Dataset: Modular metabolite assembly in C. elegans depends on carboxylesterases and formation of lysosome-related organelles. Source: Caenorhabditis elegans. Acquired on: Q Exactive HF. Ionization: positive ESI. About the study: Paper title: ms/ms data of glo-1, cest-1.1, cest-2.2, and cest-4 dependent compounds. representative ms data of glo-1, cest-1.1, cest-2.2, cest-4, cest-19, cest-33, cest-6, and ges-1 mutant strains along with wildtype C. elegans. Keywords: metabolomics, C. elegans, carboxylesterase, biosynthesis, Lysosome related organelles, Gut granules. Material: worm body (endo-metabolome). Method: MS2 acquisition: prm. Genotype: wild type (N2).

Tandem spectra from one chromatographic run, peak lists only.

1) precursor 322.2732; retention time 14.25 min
data = [
    (73.016,6.37),
    (86.097,6.40),
    (92.037,9.03),
    (114.915,7.95),
    (125.048,5.88),
    (184.072,5.97),
    (192.123,7.32),
    (244.143,6.52),
    (281.051,30.25),
    (283.031,25.88),
    (299.062,100.00)
]

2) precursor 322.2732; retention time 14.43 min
data = [
    (57.071,4.10),
    (62.061,19.93),
    (84.897,4.81),
    (122.142,4.88),
    (269.738,5.22),
    (281.052,20.81),
    (283.029,17.13),
    (299.062,100.00),
    (300.061,6.84)
]

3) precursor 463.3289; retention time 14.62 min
data = [
    (81.071,7.93),
    (86.097,41.41),
    (92.031,13.46),
    (125.000,8.15),
    (184.074,100.00),
    (185.077,7.39),
    (194.149,7.55),
    (195.003,49.27)
]

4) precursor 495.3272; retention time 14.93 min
data = [
    (136.931,6.63),
    (154.942,17.54),
    (172.952,28.05),
    (184.073,6.84),
    (190.963,4.57),
    (192.958,5.33),
    (210.968,28.59),
    (228.978,20.68),
    (339.163,2.73),
    (341.179,100.00),
    (359.189,3.31),
    (397.204,2.19),
    (421.146,10.51),
    (477.172,52.98)
]

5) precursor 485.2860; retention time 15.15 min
data = [
    (60.082,7.70),
    (72.081,4.14),
    (86.097,23.38),
    (105.964,4.18),
    (115.977,5.07),
    (125.000,11.12),
    (154.068,4.33),
    (164.859,3.85),
    (184.073,100.00),
    (185.076,31.52),
    (186.078,24.98),
    (187.082,5.03),
    (188.979,4.53),
    (258.043,3.80)
]

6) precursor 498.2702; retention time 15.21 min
data = [
    (86.097,12.27),
    (136.931,12.39),
    (154.942,19.10),
    (172.952,38.33),
    (184.073,27.88),
    (190.963,6.23),
    (210.969,28.08),
    (228.979,15.64),
    (326.306,9.05),
    (343.193,13.54),
    (344.198,100.00),
    (362.209,8.85),
    (424.165,11.02),
    (480.191,57.86)
]

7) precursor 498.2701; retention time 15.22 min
data = [
    (86.097,10.47),
    (136.931,10.27),
    (154.941,18.12),
    (172.952,38.89),
    (184.074,26.29),
    (190.962,6.01),
    (210.968,27.49),
    (228.978,23.91),
    (326.306,12.49),
    (343.195,13.96),
    (344.198,100.00),
    (362.208,8.21),
    (480.127,6.54),
    (480.191,69.38)
]

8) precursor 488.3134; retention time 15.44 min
data = [
    (86.097,10.10),
    (95.086,3.46),
    (115.037,3.59),
    (125.000,5.41),
    (129.913,2.55),
    (150.020,2.71),
    (176.993,3.48),
    (184.073,37.94),
    (195.003,100.00),
    (244.004,3.00),
    (294.279,9.94),
    (334.168,4.01),
    (347.303,2.73),
    (470.163,3.05)
]

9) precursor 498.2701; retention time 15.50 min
data = [
    (58.066,6.41),
    (86.097,11.83),
    (154.942,26.10),
    (172.953,43.99),
    (184.074,31.42),
    (190.963,8.31),
    (192.957,5.89),
    (210.968,37.57),
    (228.978,23.41),
    (229.983,6.39),
    (343.194,18.75),
    (344.198,100.00),
    (424.168,8.88),
    (480.191,78.71)
]

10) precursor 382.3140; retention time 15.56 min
data = [
    (53.955,2.34),
    (86.097,8.77),
    (135.181,3.49),
    (184.073,16.86),
    (266.263,2.99),
    (292.281,5.16),
    (320.279,19.12),
    (320.312,5.83),
    (337.285,13.73),
    (338.288,100.00),
    (376.137,3.48),
    (382.314,78.27)
]

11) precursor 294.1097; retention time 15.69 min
data = [
    (86.097,55.35),
    (98.060,100.00),
    (256.003,81.61)
]

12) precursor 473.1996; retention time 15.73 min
data = [
    (136.931,23.71),
    (154.942,43.07),
    (172.952,65.33),
    (184.073,10.66),
    (190.963,10.05),
    (192.957,15.65),
    (210.968,72.61),
    (228.978,52.44),
    (319.194,87.35),
    (337.205,53.71),
    (399.161,18.33),
    (417.169,5.98),
    (455.187,62.94),
    (473.198,100.00)
]

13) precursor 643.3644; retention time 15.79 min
data = [
    (53.048,6.18),
    (57.017,5.49),
    (74.959,7.14),
    (86.097,32.50),
    (184.074,100.00),
    (185.077,26.61),
    (186.078,16.87),
    (457.952,8.05),
    (492.844,8.36)
]

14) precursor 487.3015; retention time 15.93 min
data = [
    (60.082,7.81),
    (64.942,5.73),
    (86.097,29.96),
    (92.030,6.26),
    (95.053,5.94),
    (98.853,5.91),
    (125.000,10.60),
    (155.937,6.53),
    (184.074,100.00),
    (192.112,6.38)
]

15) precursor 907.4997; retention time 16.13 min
data = [
    (86.097,16.58),
    (125.000,7.79),
    (184.073,100.00),
    (185.077,9.64),
    (307.152,15.04),
    (321.167,16.39),
    (325.163,11.23),
    (437.216,6.89),
    (457.896,4.44),
    (479.264,26.34),
    (521.274,5.60),
    (605.328,25.90),
    (609.330,16.83),
    (907.495,16.32)
]

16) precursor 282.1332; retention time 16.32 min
data = [
    (55.978,43.59),
    (69.070,55.91),
    (81.070,51.57),
    (81.900,43.27),
    (158.079,65.35),
    (161.171,49.07),
    (167.083,50.39),
    (202.921,47.26),
    (265.331,58.19),
    (268.000,100.00)
]

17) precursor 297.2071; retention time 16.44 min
data = [
    (57.071,11.53),
    (58.940,9.77),
    (61.000,11.21),
    (80.047,10.47),
    (91.058,31.89),
    (205.813,13.41),
    (219.795,11.94),
    (267.000,28.45),
    (281.051,37.81),
    (283.031,100.00)
]

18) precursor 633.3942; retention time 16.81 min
data = [
    (86.097,25.24),
    (125.000,12.18),
    (171.908,6.42),
    (180.164,6.55),
    (184.073,100.00),
    (185.077,18.13),
    (260.978,6.60),
    (300.858,6.57),
    (326.079,6.43),
    (349.424,6.81),
    (385.904,7.46),
    (529.039,6.67),
    (543.418,7.35),
    (600.521,7.10)
]

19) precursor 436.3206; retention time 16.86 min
data = [
    (60.082,4.08),
    (67.055,3.65),
    (81.071,4.75),
    (86.097,28.22),
    (95.086,3.78),
    (125.000,11.69),
    (152.057,100.00),
    (153.061,37.13),
    (154.062,3.43),
    (184.074,42.60),
    (232.822,3.60),
    (307.310,3.63),
    (343.195,7.20),
    (346.210,4.07)
]

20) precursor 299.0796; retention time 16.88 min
data = [
    (57.071,95.08),
    (69.071,28.80),
    (71.086,36.90),
    (81.071,45.11),
    (83.087,34.22),
    (95.086,64.43),
    (97.102,37.47),
    (100.040,30.18),
    (281.052,92.05),
    (285.029,100.00)
]

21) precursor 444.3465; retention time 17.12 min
data = [
    (60.082,8.58),
    (67.055,6.84),
    (68.001,6.95),
    (81.071,10.03),
    (86.097,35.23),
    (92.037,11.30),
    (125.000,11.02),
    (184.073,100.00),
    (288.902,8.89),
    (444.349,13.84)
]

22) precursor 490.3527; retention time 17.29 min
data = [
    (54.031,5.62),
    (56.075,5.76),
    (57.071,8.55),
    (60.082,7.14),
    (81.071,11.79),
    (86.097,63.57),
    (95.086,7.15),
    (125.000,20.20),
    (152.058,8.45),
    (184.073,100.00),
    (287.057,7.73),
    (437.842,9.00)
]

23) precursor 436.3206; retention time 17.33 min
data = [
    (81.071,2.34),
    (86.097,10.71),
    (110.072,4.15),
    (125.000,5.02),
    (152.057,100.00),
    (153.061,33.37),
    (154.062,9.86),
    (156.078,2.85),
    (166.073,2.62),
    (184.073,21.30),
    (343.196,2.38),
    (345.211,3.04),
    (393.311,2.68),
    (436.315,9.67)
]

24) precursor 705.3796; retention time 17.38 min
data = [
    (86.097,20.19),
    (92.037,6.98),
    (104.107,3.01),
    (125.000,5.75),
    (184.074,100.00),
    (185.077,15.28),
    (655.383,3.22)
]

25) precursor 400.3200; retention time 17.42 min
data = [
    (57.071,7.44),
    (60.081,3.08),
    (69.071,3.59),
    (71.086,4.26),
    (81.070,4.91),
    (82.066,4.82),
    (86.097,30.27),
    (95.086,4.12),
    (107.126,3.08),
    (119.050,5.83),
    (125.000,10.96),
    (184.073,100.00),
    (250.253,28.03),
    (251.256,3.60)
]

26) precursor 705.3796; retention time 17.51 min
data = [
    (60.910,3.25),
    (71.086,2.89),
    (86.097,19.20),
    (92.030,4.42),
    (104.108,3.02),
    (106.992,3.26),
    (125.000,6.63),
    (138.122,3.32),
    (138.931,3.39),
    (184.073,100.00),
    (185.077,11.55),
    (334.783,3.26),
    (617.435,3.71)
]

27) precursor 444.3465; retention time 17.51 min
data = [
    (57.071,4.48),
    (81.071,3.71),
    (83.086,3.65),
    (86.097,14.21),
    (92.030,6.38),
    (166.074,3.70),
    (184.073,40.38),
    (197.120,4.48),
    (254.154,19.46),
    (268.171,3.94),
    (282.185,16.89),
    (296.201,7.81),
    (394.311,100.00),
    (426.297,7.73)
]

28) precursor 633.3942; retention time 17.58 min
data = [
    (86.097,15.05),
    (92.037,10.19),
    (170.151,5.65),
    (184.073,100.00),
    (185.077,17.11),
    (191.126,5.18),
    (236.244,6.30),
    (268.062,6.06),
    (433.911,6.22)
]

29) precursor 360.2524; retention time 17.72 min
data = [
    (69.039,52.12),
    (70.066,42.42),
    (77.996,44.87),
    (119.086,100.00),
    (184.073,77.78),
    (260.077,59.48)
]

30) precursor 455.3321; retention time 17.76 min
data = [
    (63.997,7.59),
    (86.097,22.97),
    (125.000,10.59),
    (184.073,100.00),
    (211.119,10.06),
    (243.244,9.05),
    (303.170,10.34),
    (423.011,11.66),
    (428.382,9.78)
]

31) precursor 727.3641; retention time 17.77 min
data = [
    (76.974,2.80),
    (86.097,18.05),
    (92.037,9.03),
    (125.000,6.97),
    (184.073,100.00),
    (185.077,11.00),
    (252.804,3.44),
    (390.034,4.71),
    (441.419,4.16),
    (542.540,3.92)
]

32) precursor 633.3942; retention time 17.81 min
data = [
    (60.082,3.77),
    (81.070,4.05),
    (86.097,20.02),
    (87.100,4.70),
    (92.036,4.45),
    (98.014,4.91),
    (125.000,4.62),
    (184.074,100.00),
    (185.077,16.50),
    (236.812,4.31),
    (416.435,3.82)
]

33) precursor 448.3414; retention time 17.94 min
data = [
    (57.071,3.52),
    (67.055,3.57),
    (81.071,3.94),
    (86.097,14.47),
    (95.061,4.90),
    (125.000,5.90),
    (148.978,3.20),
    (152.057,100.00),
    (153.041,3.29),
    (184.073,37.06),
    (203.147,3.89),
    (204.851,3.28),
    (250.253,5.89),
    (404.362,4.75)
]

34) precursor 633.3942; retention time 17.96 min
data = [
    (55.018,1.20),
    (60.082,3.11),
    (63.945,1.24),
    (86.097,13.56),
    (87.100,2.57),
    (104.108,1.67),
    (125.000,5.91),
    (173.851,1.41),
    (184.073,100.00),
    (185.077,15.98)
]

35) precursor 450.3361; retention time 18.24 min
data = [
    (72.082,1.13),
    (86.097,4.21),
    (93.875,1.13),
    (125.000,1.53),
    (125.909,1.17),
    (135.896,1.17),
    (152.057,1.46),
    (166.072,100.00),
    (167.056,2.19),
    (167.077,51.76),
    (168.060,2.68),
    (168.077,17.15),
    (184.073,10.33),
    (450.334,15.55)
]

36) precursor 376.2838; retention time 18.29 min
data = [
    (56.042,5.72),
    (57.071,70.46),
    (86.097,7.18),
    (168.099,6.33),
    (181.823,5.96),
    (184.073,9.84),
    (192.788,6.72),
    (209.128,39.98),
    (275.175,14.99),
    (292.202,61.89),
    (293.186,62.04),
    (302.186,100.00),
    (358.247,13.38)
]

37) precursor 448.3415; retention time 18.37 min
data = [
    (57.071,5.84),
    (86.097,23.06),
    (117.018,6.32),
    (152.057,7.14),
    (164.107,6.33),
    (166.072,100.00),
    (167.056,5.99),
    (182.068,6.91),
    (184.074,33.64),
    (294.316,19.09),
    (328.297,6.18),
    (352.279,5.95),
    (388.318,11.04),
    (448.338,17.58)
]

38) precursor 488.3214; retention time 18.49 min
data = [
    (62.061,3.09),
    (86.097,3.78),
    (97.026,2.71),
    (120.966,20.37),
    (145.998,8.15),
    (172.953,2.17),
    (176.992,100.00),
    (184.074,11.94),
    (195.003,8.34),
    (365.302,8.03),
    (427.261,4.26),
    (445.270,35.52),
    (463.247,4.05),
    (464.253,4.69)
]

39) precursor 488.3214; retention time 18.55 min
data = [
    (86.097,8.13),
    (113.881,3.26),
    (120.966,26.61),
    (145.998,13.62),
    (176.992,100.00),
    (184.074,25.17),
    (195.004,11.91),
    (244.006,4.00),
    (301.035,3.51),
    (365.303,7.74),
    (427.259,5.04),
    (445.270,36.55)
]

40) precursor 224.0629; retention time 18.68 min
data = [
    (62.938,25.22),
    (113.128,27.03),
    (137.964,37.16),
    (155.975,100.00),
    (156.128,39.06),
    (177.956,63.48)
]

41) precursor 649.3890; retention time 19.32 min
data = [
    (86.097,13.59),
    (125.000,7.73),
    (184.073,100.00),
    (185.077,12.55)
]

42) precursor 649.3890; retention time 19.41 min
data = [
    (66.050,3.23),
    (86.097,18.32),
    (93.071,3.20),
    (102.132,3.21),
    (125.000,4.35),
    (184.073,100.00),
    (185.077,15.65),
    (217.194,3.51),
    (242.028,4.57),
    (346.104,3.49)
]

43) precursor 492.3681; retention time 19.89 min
data = [
    (53.002,5.24),
    (58.066,19.97),
    (86.097,100.00),
    (92.037,16.22),
    (116.935,7.89),
    (125.000,25.07),
    (163.016,17.96),
    (184.073,52.83),
    (206.900,7.41),
    (213.263,8.03),
    (283.132,8.09),
    (302.109,7.26),
    (372.102,7.76)
]

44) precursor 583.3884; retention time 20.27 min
data = [
    (72.082,6.22),
    (91.054,6.53),
    (127.071,4.43),
    (158.060,100.00),
    (184.074,8.42),
    (193.129,3.92),
    (324.773,4.41),
    (512.516,12.07),
    (523.365,10.27)
]

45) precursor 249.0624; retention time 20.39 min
data = [
    (67.055,2.89),
    (134.881,3.61),
    (220.250,3.39),
    (225.043,14.95),
    (226.043,100.00),
    (228.023,13.57)
]

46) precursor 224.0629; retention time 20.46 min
data = [
    (111.374,22.38),
    (155.975,100.00),
    (156.983,28.54),
    (177.957,76.17)
]

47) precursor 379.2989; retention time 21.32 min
data = [
    (57.071,8.19),
    (60.082,5.60),
    (71.087,4.47),
    (81.071,3.07),
    (82.066,4.90),
    (83.086,3.02),
    (86.097,24.29),
    (95.086,3.62),
    (125.000,13.40),
    (184.074,100.00),
    (185.077,10.93),
    (250.253,39.23),
    (251.256,21.73),
    (252.260,3.79)
]

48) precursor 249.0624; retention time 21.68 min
data = [
    (52.079,2.47),
    (63.956,2.84),
    (153.023,2.92),
    (225.043,13.18),
    (226.043,100.00),
    (228.023,10.46)
]

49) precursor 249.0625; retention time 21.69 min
data = [
    (50.008,2.82),
    (77.967,3.29),
    (92.030,7.17),
    (106.096,3.72),
    (160.145,4.51),
    (176.963,3.75),
    (225.044,14.88),
    (226.044,100.00),
    (228.024,14.29),
    (231.947,3.70)
]

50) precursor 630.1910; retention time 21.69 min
data = [
    (73.047,53.42),
    (91.058,100.00),
    (167.055,9.14),
    (223.063,20.25),
    (225.043,22.27),
    (227.040,10.49),
    (285.009,40.09),
    (286.010,17.74),
    (287.007,33.86),
    (299.062,23.00),
    (300.062,10.52),
    (301.059,21.77),
    (357.068,14.88),
    (361.026,12.81)
]

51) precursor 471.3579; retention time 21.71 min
data = [
    (56.050,3.11),
    (57.071,2.94),
    (58.066,100.00),
    (60.045,19.36),
    (83.086,3.88),
    (86.061,4.62),
    (97.102,4.83),
    (119.136,3.54),
    (127.039,4.32),
    (152.951,3.38),
    (184.074,4.51),
    (250.253,14.53),
    (268.264,16.99)
]

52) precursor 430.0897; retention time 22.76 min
data = [
    (73.047,64.79),
    (74.047,8.96),
    (91.058,100.00),
    (92.057,13.90),
    (149.045,29.47),
    (150.045,12.37),
    (167.056,32.81),
    (168.055,13.38),
    (226.044,8.75),
    (325.988,11.38),
    (342.018,9.70),
    (343.998,11.92),
    (359.029,8.06),
    (360.029,34.38)
]

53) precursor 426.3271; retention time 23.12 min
data = [
    (190.082,1.47),
    (235.904,1.48),
    (244.188,1.76),
    (364.299,10.27),
    (365.303,15.60),
    (366.307,100.00),
    (385.411,1.56),
    (394.303,2.66)
]

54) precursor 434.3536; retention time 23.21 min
data = [
    (71.056,2.76),
    (75.929,2.91),
    (224.120,14.59),
    (317.295,39.38),
    (434.353,100.00)
]

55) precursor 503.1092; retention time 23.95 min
data = [
    (73.047,36.96),
    (91.058,49.63),
    (92.030,6.74),
    (149.045,39.60),
    (167.056,68.26),
    (221.084,5.58),
    (239.095,8.92),
    (268.145,3.13),
    (281.051,21.13),
    (283.030,8.98),
    (299.062,100.00),
    (344.977,34.57),
    (359.030,4.43),
    (400.486,3.91)
]

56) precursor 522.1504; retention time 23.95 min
data = [
    (73.047,17.24),
    (91.058,28.96),
    (149.045,31.52),
    (167.056,36.69),
    (221.084,5.61),
    (225.043,1.44),
    (239.095,8.84),
    (281.051,19.43),
    (283.030,6.11),
    (299.062,100.00),
    (326.966,1.29),
    (344.977,25.73),
    (359.029,6.09),
    (415.037,1.14)
]

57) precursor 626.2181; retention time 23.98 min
data = [
    (73.047,57.32),
    (91.058,100.00),
    (92.030,5.13),
    (149.045,7.92),
    (167.056,11.00),
    (223.064,31.32),
    (225.043,42.21),
    (227.023,4.36),
    (268.979,4.35),
    (281.051,10.19),
    (285.010,69.04),
    (299.062,63.96),
    (355.070,21.09),
    (359.028,21.48)
]

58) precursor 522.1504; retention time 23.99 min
data = [
    (73.048,11.23),
    (91.058,29.37),
    (149.045,33.33),
    (153.883,5.28),
    (167.056,40.23),
    (187.062,6.29),
    (281.051,22.68),
    (283.031,12.78),
    (299.062,100.00),
    (344.976,26.86),
    (359.026,8.54),
    (413.682,6.17),
    (415.195,5.65),
    (446.053,6.05)
]

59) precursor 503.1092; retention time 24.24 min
data = [
    (73.048,38.77),
    (91.058,65.09),
    (149.045,57.57),
    (167.056,72.46),
    (221.084,5.56),
    (239.095,11.90),
    (281.051,20.63),
    (283.030,12.89),
    (299.062,100.00),
    (324.987,2.50),
    (326.966,2.55),
    (342.997,2.09),
    (344.977,41.94),
    (359.028,6.52)
]

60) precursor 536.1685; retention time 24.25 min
data = [
    (73.047,38.11),
    (91.058,22.44),
    (149.045,46.07),
    (167.055,34.55),
    (221.084,6.55),
    (223.064,5.59),
    (225.043,10.05),
    (239.095,7.77),
    (281.051,26.90),
    (283.031,5.00),
    (299.062,100.00),
    (326.966,3.15),
    (344.977,26.64),
    (359.029,9.19)
]

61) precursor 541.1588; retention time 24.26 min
data = [
    (73.047,29.81),
    (91.058,47.83),
    (92.030,33.63),
    (92.057,22.55),
    (167.056,39.46),
    (168.055,23.35),
    (169.052,46.14),
    (300.063,48.35),
    (301.059,78.20),
    (302.062,100.00),
    (303.057,41.11),
    (306.697,23.31),
    (347.977,27.05),
    (474.333,25.88)
]

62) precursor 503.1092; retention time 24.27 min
data = [
    (61.011,4.93),
    (73.048,35.21),
    (91.058,72.85),
    (149.045,47.85),
    (167.056,62.60),
    (237.844,5.28),
    (239.095,9.61),
    (281.051,21.31),
    (283.031,11.82),
    (299.062,100.00),
    (322.820,5.04),
    (324.989,5.93),
    (344.977,42.02),
    (421.706,5.17)
]

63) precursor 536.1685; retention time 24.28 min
data = [
    (73.047,19.71),
    (91.058,29.76),
    (149.045,31.10),
    (167.056,40.82),
    (221.084,4.50),
    (223.063,4.71),
    (225.043,8.59),
    (239.095,8.44),
    (281.051,21.39),
    (283.031,4.74),
    (299.062,100.00),
    (344.977,26.95),
    (359.028,7.71),
    (415.036,1.98)
]

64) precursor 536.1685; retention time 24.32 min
data = [
    (73.047,20.45),
    (91.058,35.77),
    (149.045,35.30),
    (167.056,46.92),
    (221.085,4.85),
    (223.064,4.47),
    (225.042,12.31),
    (239.095,8.44),
    (281.051,24.71),
    (283.031,4.38),
    (299.062,100.00),
    (344.977,22.51),
    (359.029,9.37),
    (415.037,2.54)
]

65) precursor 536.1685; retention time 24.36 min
data = [
    (73.047,22.30),
    (91.058,35.99),
    (92.029,6.17),
    (149.045,29.96),
    (167.055,56.20),
    (221.085,6.57),
    (223.065,5.38),
    (225.044,8.00),
    (239.095,5.39),
    (281.051,23.38),
    (283.030,5.52),
    (299.062,100.00),
    (344.979,19.79),
    (359.028,9.87)
]

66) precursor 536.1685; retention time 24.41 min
data = [
    (73.047,23.83),
    (91.058,38.18),
    (92.030,12.93),
    (149.045,34.84),
    (155.949,5.08),
    (167.056,35.47),
    (221.084,8.75),
    (223.064,5.48),
    (225.044,5.80),
    (239.096,9.08),
    (281.051,26.49),
    (299.062,100.00),
    (344.977,34.03),
    (359.028,8.74)
]
